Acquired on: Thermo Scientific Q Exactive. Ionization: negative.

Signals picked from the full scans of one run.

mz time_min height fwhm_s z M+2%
157.050 5.76 5.7e4 10 - -
284.268 5.76 5.4e4 8 - -
114.020 5.76 5.3e4 10 - -
164.035 5.76 4.7e4 7 - -
157.871 5.76 4.5e4 4 - -
90.028 5.76 4.4e4 8 - -
173.045 5.76 4.4e4 3 - -
376.964 5.76 4.1e4 3 - -
242.176 5.76 3.7e4 5 - -
360.932 5.76 3.6e4 3 - -
187.061 5.76 3.5e4 4 - -
83.050 5.76 3.5e4 6 - -
191.093 5.76 3.1e4 3 - -
122.976 5.76 2.9e4 2 - -
127.997 5.77 2.2e5 4 - -
156.912 5.77 1.2e5 6 - -
156.001 5.77 6.7e4 8 - -
262.955 5.77 4.3e4 3 - -
190.016 5.77 2.9e5 3 - -
311.169 5.77 1.9e5 8 - -
418.974 5.77 1.6e5 2 - -
333.156 5.77 1.4e5 2 - -
325.184 5.77 1.3e5 8 - -
305.161 5.77 1.2e5 2 - -
278.986 5.77 1.1e5 2 - -
124.007 5.77 8.9e4 8 - -
137.061 5.77 8.4e4 2 - -
142.996 5.77 6.5e4 3 - -
360.990 5.78 2.5e5 2 - -
265.075 5.78 2.4e5 2 - -
459.327 5.78 2.2e5 3 - -
307.998 5.78 1.9e5 3 - -
225.994 5.78 1.8e5 2 - -
519.348 5.78 1.0e5 4 - -
472.004 5.78 1.0e5 3 - -
180.957 5.78 1.0e5 3 - -
97.027 5.78 9.0e4 6 - -
120.017 5.78 8.9e4 3 - -
203.032 5.79 3.0e5 12 - -
390.001 5.79 2.9e5 3 - -
365.032 5.79 2.7e5 12 - -
697.999 5.79 2.6e5 2 - -
446.063 5.79 2.3e5 3 - -
328.984 5.79 1.8e5 3 - -
615.995 5.79 1.6e5 3 - -
141.178 5.79 1.4e5 2 - -
171.027 5.79 1.1e5 3 - -
895.018 5.80 1.6e5 4 - -
225.027 5.81 3.1e5 12 - -
809.523 5.81 3.0e5 6 - -
986.012 5.81 1.9e5 2 - -
575.997 5.81 1.6e5 3 - -
82.003 5.82 3.3e5 4 - -
768.522 5.82 3.0e5 6 - -
619.020 5.82 2.7e5 6 - -
155.032 5.82 9.3e4 4 - -
280.979 5.83 3.0e5 3 - -
880.546 5.83 2.9e5 2 - -
932.527 5.83 2.3e5 10 - -
632.521 5.83 1.8e5 5 - -
701.023 5.83 1.7e5 8 - -
714.421 5.83 9.7e4 6 - -
470.358 5.83 6.6e4 5 - -
550.613 5.84 3.3e5 4 - -
715.649 5.84 1.9e5 6 - -
526.988 5.84 1.9e5 7 - -
374.006 5.84 7.4e4 7 - -
897.499 5.85 2.9e5 14 - -
82.003 5.85 2.5e5 4 - -
577.549 5.85 7.6e4 8 - -
554.040 5.86 2.9e5 5 - -
636.043 5.86 2.8e5 5 - -
362.982 5.86 2.4e5 10 - -
140.009 5.86 1.1e5 6 - -
604.516 5.86 6.6e4 8 - -
210.000 5.87 2.5e5 2 - -
633.545 5.87 2.4e5 6 - -
769.023 5.87 2.0e5 11 - -
645.517 5.87 1.7e5 7 - -
691.187 5.88 1.7e5 10 - -
550.622 5.88 1.5e5 12 - -
716.542 5.88 8.3e4 7 - -
157.123 5.88 7.5e4 5 - -
113.993 5.88 6.5e4 9 - -
727.520 5.89 3.1e5 4 - -
292.011 5.89 9.2e4 8 - -
211.059 5.89 7.3e4 6 - -
604.015 5.90 3.0e5 12 - -
850.525 5.90 2.9e5 6 2 -
141.045 5.90 2.4e5 4 - -
141.048 5.90 2.3e5 12 - -
140.987 5.90 2.3e5 7 - -
444.985 5.90 1.8e5 5 - -
140.988 5.90 1.7e5 9 - -
632.532 5.90 7.9e4 7 - -
128.005 5.91 2.1e5 5 - -
141.050 5.91 2.1e5 6 - -
610.070 5.91 1.7e5 3 - -
157.012 5.91 1.5e5 6 - -
140.856 5.91 1.5e5 8 - -
510.025 5.91 1.5e5 8 - -
447.035 5.91 2.1e5 4 - -
658.000 5.91 2.0e5 12 - -
197.043 5.91 1.3e5 12 - -
122.023 5.91 6.5e4 5 - -
198.975 5.92 1.9e5 8 - -
306.198 5.92 1.7e5 9 - -
224.131 5.93 6.3e4 7 - -
862.004 5.94 2.5e5 5 - -
591.024 5.94 2.5e5 6 - -
553.011 5.94 2.5e5 7 - -
140.009 5.94 1.8e5 4 - -
692.072 5.94 1.5e5 6 - -
283.029 5.95 3.1e5 22 - -
528.066 5.95 3.0e5 12 - -
201.057 5.95 2.3e5 15 - -
973.528 5.95 1.7e5 7 - -
986.011 5.95 1.3e5 7 - -
171.027 5.96 1.3e5 6 - -
468.707 5.97 2.8e5 10 - -
780.001 5.97 2.2e5 7 - -
264.016 5.97 1.3e5 5 - -
141.178 5.98 1.3e5 7 - -
82.003 5.99 1.8e5 2 - -
821.503 5.99 1.2e5 6 - -
697.998 6.00 2.6e5 5 - -
469.351 6.00 2.0e5 5 - -
944.006 6.00 1.5e5 7 - -
130.060 6.00 1.2e5 3 - -
463.012 6.01 3.1e5 14 - -
615.995 6.01 2.2e5 4 - -
137.991 6.01 1.6e5 13 - -
627.018 6.01 1.4e5 19 - -
551.443 6.01 9.4e4 5 - -
740.003 6.02 2.5e5 7 - -
545.015 6.02 2.1e5 7 - -
386.786 6.02 1.9e5 7 - -
417.322 6.02 1.7e5 59 - -
575.996 6.02 1.4e5 5 - -
709.978 6.02 1.4e5 4 - -
533.991 6.02 1.3e5 5 - -
709.022 6.02 1.2e5 6 - -
140.008 6.02 1.0e5 4 - -
120.020 6.02 1.0e5 6 - -
903.506 6.02 4.3e4 4 - -
199.009 6.03 1.4e5 5 - -
82.003 6.03 1.3e5 2 - -
780.502 6.03 9.6e4 4 - -
122.022 6.03 9.1e4 4 - -
926.965 6.03 8.7e4 4 - -
143.076 6.03 7.5e4 4 - -
140.799 6.03 6.5e4 5 - -
668.978 6.04 1.4e5 3 - -
535.291 6.04 8.5e4 5 - -
411.991 6.04 8.2e4 4 - -
791.981 6.04 8.2e4 6 - -
347.020 6.04 4.6e4 6 - -
635.992 6.04 4.3e4 5 - -
616.497 6.05 8.0e4 6 - -
124.052 6.05 7.7e4 45 - -
750.980 6.05 7.4e4 9 - -
468.706 6.06 1.3e5 6 - -
137.028 6.06 8.1e4 6 - -
245.043 6.06 2.4e5 10 - -
328.984 6.06 1.8e5 21 - -
435.224 6.06 7.6e4 2 - -
575.495 6.06 3.2e4 5 - -
113.993 6.07 8.5e4 3 - -
97.027 6.07 6.8e4 2 - -
112.986 6.08 2.8e5 6 - -
403.234 6.08 7.6e4 8 - -
197.049 6.08 7.3e4 6 - -
140.009 6.08 7.2e4 3 - -
461.276 6.08 6.8e4 6 - -
283.060 6.08 5.7e4 7 - -
529.037 6.08 5.3e4 5 - -
447.066 6.08 3.4e4 3 - -
251.071 6.09 2.3e5 8 1 -
141.042 6.09 1.7e5 10 - -
519.348 6.09 9.9e4 10 - -
417.213 6.09 8.7e4 4 - -
194.989 6.09 8.5e4 4 - -
365.064 6.09 7.7e4 5 - -
447.260 6.09 5.5e4 7 - -
201.020 6.09 5.4e4 6 - -
283.155 6.09 2.8e4 6 - -
320.034 6.10 2.2e5 5 - -
402.037 6.10 2.1e5 5 - -
484.040 6.10 1.5e5 4 - -
419.229 6.10 1.3e5 6 - -
238.031 6.10 1.1e5 5 - -
95.050 6.10 9.8e4 7 - -
495.281 6.10 9.2e4 6 - -
554.006 6.10 8.7e4 3 - -
566.043 6.10 6.8e4 4 - -
150.056 6.10 6.3e4 13 - -
357.192 6.10 6.2e4 6 - -
127.077 6.10 6.1e4 5 - -
337.187 6.10 5.6e4 3 - -
331.140 6.10 5.3e4 3 - -
415.234 6.10 5.2e4 3 - -
211.059 6.10 5.1e4 3 - -
377.182 6.10 4.9e4 6 - -
345.156 6.10 4.6e4 2 - -
225.994 6.11 3.2e5 9 - -
307.998 6.11 3.2e5 7 - -
459.327 6.11 2.9e5 12 1 -
97.066 6.11 1.8e5 6 - -
472.004 6.11 1.6e5 6 - -
305.161 6.11 1.4e5 6 - -
421.244 6.11 1.4e5 5 - -
317.160 6.11 1.3e5 5 - -
361.187 6.11 1.2e5 6 - -
375.202 6.11 1.1e5 5 - -
477.270 6.11 1.0e5 5 - -
393.213 6.11 9.9e4 4 - -
299.150 6.11 9.7e4 4 - -
121.014 6.11 8.2e4 4 - -
168.066 6.11 7.9e4 6 - -
491.286 6.11 6.9e4 4 - -
614.986 6.11 6.8e4 5 - -
291.145 6.11 6.5e4 3 - -
275.150 6.11 6.4e4 4 - -
435.260 6.11 6.1e4 5 - -
479.286 6.11 6.1e4 6 - -
109.030 6.11 5.5e4 5 - -
418.325 6.11 4.9e4 9 - -
551.306 6.11 4.9e4 5 - -
289.166 6.11 4.8e4 2 - -
387.203 6.11 4.7e4 7 - -
130.051 6.11 4.7e4 6 - -
507.281 6.11 4.7e4 6 - -
445.244 6.11 4.5e4 5 - -
461.239 6.11 4.5e4 5 - -
97.029 6.11 4.4e4 5 - -
265.075 6.12 2.6e5 7 - -
363.203 6.12 2.4e5 5 1 -
379.197 6.12 2.2e5 5 - -
99.045 6.12 2.1e5 7 - -
333.156 6.12 1.6e5 4 - -
437.239 6.12 1.4e5 6 1 -
259.091 6.12 1.2e5 3 - -
246.042 6.12 1.2e5 3 - -
120.017 6.12 1.1e5 5 - -
273.053 6.12 1.1e5 5 - -
405.213 6.12 1.0e5 3 - -
163.024 6.12 1.0e5 10 - -
451.255 6.12 9.4e4 3 - -
346.260 6.12 9.2e4 4 - -
352.213 6.12 8.6e4 7 - -
449.239 6.12 8.6e4 3 - -
453.234 6.12 8.3e4 4 - -
395.192 6.12 8.2e4 4 - -
331.177 6.12 8.1e4 3 - -
463.255 6.12 7.9e4 5 - -
377.218 6.12 7.7e4 6 - -
433.244 6.12 7.6e4 5 - -
535.312 6.12 7.2e4 4 - -
301.166 6.12 6.9e4 4 - -
243.124 6.12 6.9e4 6 - -
335.171 6.12 6.7e4 5 - -
145.995 6.12 6.3e4 3 - -
532.983 6.12 6.3e4 9 - -
329.161 6.12 5.7e4 3 - -
319.176 6.12 5.6e4 6 - -
465.234 6.12 5.6e4 4 - -
261.134 6.12 5.3e4 7 - -
303.145 6.12 5.3e4 3 - -
315.145 6.12 5.2e4 4 - -
359.208 6.12 5.2e4 5 - -
153.092 6.12 5.1e4 3 - -
303.181 6.12 4.9e4 2 - -
333.192 6.12 4.6e4 5 - -
361.223 6.12 4.5e4 5 - -
395.228 6.12 4.2e4 4 - -
103.957 6.13 2.9e5 4 - -
94.981 6.13 2.6e5 13 - -
311.169 6.13 2.0e5 13 1 -
259.119 6.13 1.5e5 4 - -
325.184 6.13 1.5e5 8 - -
321.155 6.13 1.4e5 5 - -
164.039 6.13 1.4e5 17 - -
297.153 6.13 1.2e5 3 - -
391.198 6.13 1.2e5 5 - -
241.108 6.13 1.1e5 5 - -
215.051 6.13 1.0e5 9 - -
137.061 6.13 8.2e4 6 - -
249.016 6.13 7.2e4 3 - -
373.187 6.13 7.0e4 5 - -
273.134 6.13 6.9e4 4 - -
165.028 6.13 6.8e4 5 - -
321.192 6.13 6.8e4 5 - -
347.171 6.13 6.8e4 5 - -
244.130 6.13 6.7e4 2 - -
72.009 6.13 6.6e4 4 - -
168.003 6.13 6.4e4 7 - -
289.129 6.13 6.4e4 2 - -
345.192 6.13 6.2e4 3 - -
680.957 6.13 6.1e4 9 - -
511.275 6.13 5.9e4 3 - -
195.103 6.13 5.8e4 6 - -
349.187 6.13 5.4e4 6 - -
221.155 6.13 4.7e4 3 - -
431.228 6.13 4.6e4 4 - -
379.234 6.13 4.6e4 6 - -
316.979 6.13 4.4e4 2 - -
359.171 6.13 4.2e4 6 - -
177.092 6.13 4.1e4 3 - -
215.115 6.13 3.9e4 3 - -
459.260 6.13 3.9e4 7 - -
327.181 6.13 3.4e4 7 - -
159.002 6.14 1.9e5 6 - -
224.166 6.14 1.1e5 6 - -
111.045 6.14 7.5e4 7 - -
196.011 6.14 4.7e4 5 - -
158.909 6.14 4.6e4 6 - -
151.051 6.14 4.0e4 19 - -
225.113 6.14 3.4e4 5 - -
245.139 6.14 3.2e4 5 - -
142.966 6.14 3.2e4 4 - -
114.936 6.15 2.2e5 6 - -
119.976 6.15 7.9e4 14 - -
97.029 6.15 5.7e4 5 - -
162.940 6.15 4.1e4 7 - -
598.954 6.15 3.7e4 9 - -
116.072 6.16 2.2e5 82 - -
202.026 6.16 1.7e5 26 - -
118.041 6.16 6.3e4 80 - -
128.045 6.16 5.7e4 10 - -
164.072 6.16 5.7e4 35 - -
92.034 6.16 3.3e4 7 - -
131.091 6.16 3.0e4 37 - -
157.994 6.17 7.9e4 28 - -
158.910 6.17 4.9e4 11 - -
98.949 6.17 2.9e4 16 - -
114.921 6.17 2.9e4 11 - -
105.955 6.18 1.6e5 8 - -
130.061 6.18 1.1e5 49 - -
147.023 6.18 6.4e4 6 - -
168.030 6.18 3.6e4 24 - -
303.233 6.18 3.3e4 22 - -
101.024 6.19 2.8e5 17 - -
450.980 6.19 6.6e4 14 - -
141.049 6.19 3.9e4 3 - -
196.073 6.19 3.7e4 31 - -
195.077 6.19 3.0e4 16 - -
83.001 6.19 2.8e4 5 - -
135.045 6.20 1.3e5 570 - -
142.075 6.20 6.8e4 6 - -
161.884 6.20 3.4e4 19 - -
148.906 6.21 1.1e5 5 - -
135.971 6.21 8.9e4 20 - -
148.970 6.21 6.8e4 7 - -
103.025 6.21 5.5e4 18 - -
516.951 6.21 4.5e4 11 - -
152.919 6.21 4.1e4 10 - -
165.038 6.22 1.9e5 21 - -
150.921 6.22 8.8e4 9 - -
164.042 6.22 8.5e4 22 - -
101.981 6.22 8.5e4 10 - -
368.977 6.22 7.2e4 14 - -
117.929 6.22 6.4e4 12 - -
147.963 6.22 4.6e4 6 - -
112.999 6.22 4.3e4 25 - -
106.041 6.22 4.1e4 23 - -
127.015 6.22 3.3e4 22 - -
112.923 6.23 4.7e4 22 - -
122.025 6.23 4.6e4 10 - -
159.939 6.24 1.3e5 18 - -
434.948 6.24 5.4e4 11 - -
163.941 6.24 4.1e4 13 - -
130.931 6.24 3.7e4 20 - -
145.970 6.24 3.3e4 5 - -
173.118 6.24 3.0e4 200 - -
182.893 6.24 2.9e4 9 - -
159.887 6.25 1.6e5 15 - -
142.925 6.25 4.1e4 15 - -
88.004 6.26 1.8e5 20 - -
92.975 6.26 1.4e5 42 - -
124.984 6.26 1.1e5 8 - -
161.936 6.26 5.3e4 12 - -
191.020 6.26 3.9e4 18 - -
105.955 6.27 1.3e5 58 - -
158.989 6.27 1.3e5 28 - -
253.086 6.27 9.2e4 12 - -
220.996 6.27 7.9e4 22 - -
286.974 6.27 7.8e4 35 - -
193.065 6.27 7.5e4 11 - -
161.885 6.27 6.4e4 10 - -
152.035 6.27 5.6e4 27 - -
352.946 6.27 4.7e4 29 - -
153.031 6.27 3.7e4 22 - -
80.917 6.27 2.9e4 93 - -
125.025 6.27 2.8e4 16 - -
163.988 6.27 2.7e4 15 - -
217.105 6.27 2.7e4 11 - -
232.975 6.28 6.2e4 30 - -
164.984 6.28 5.2e4 18 - -
196.025 6.28 4.1e4 15 - -
145.971 6.28 3.7e4 19 - -
